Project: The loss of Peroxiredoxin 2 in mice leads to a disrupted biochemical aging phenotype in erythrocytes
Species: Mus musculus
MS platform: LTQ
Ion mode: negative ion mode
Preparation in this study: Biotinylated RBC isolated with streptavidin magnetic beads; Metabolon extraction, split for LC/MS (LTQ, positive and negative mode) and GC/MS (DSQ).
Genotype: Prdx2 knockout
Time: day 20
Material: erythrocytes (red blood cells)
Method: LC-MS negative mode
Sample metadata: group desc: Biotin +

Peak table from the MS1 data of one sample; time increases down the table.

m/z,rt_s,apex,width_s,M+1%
475.9,289,1.6e3,8,-
444.8,289,1.3e3,3,-
593.6,289,1.3e3,2,-
432.3,289,1.2e3,4,-
337.0,289,1.2e3,6,-
606.8,289,1.1e3,3,-
548.8,289,1.0e3,2,-
609.9,289,1.0e3,3,-
298.4,290,2.3e3,6,-
388.9,290,1.4e3,4,-
384.2,290,1.1e3,9,-
373.5,290,2.1e3,7,-
188.2,290,1.8e3,5,-
461.9,290,1.7e3,5,-
450.6,290,1.5e3,3,-
348.2,290,1.2e3,5,-
670.9,290,1.1e3,2,-
411.9,290,9.7e2,3,-
418.2,291,3.2e3,5,-
396.5,291,1.9e3,4,-
365.3,291,1.5e3,13,-
371.5,291,1.1e3,3,-
506.2,291,1.1e3,7,-
306.1,291,1.1e3,7,-
432.8,291,9.9e2,6,-
266.4,291,6.2e3,2,-
264.4,291,2.5e3,10,-
428.9,291,2.0e3,5,-
268.4,291,2.0e3,8,-
233.2,291,1.9e3,6,-
353.0,291,1.2e3,3,-
858.9,291,1.2e3,3,-
519.1,291,1.1e3,3,-
446.4,291,1.0e3,6,-
543.5,291,9.4e2,5,-
238.2,292,4.6e3,3,-
265.2,292,2.3e3,3,-
439.9,292,2.3e3,5,-
434.5,292,1.7e3,3,-
472.4,292,1.6e3,1,-
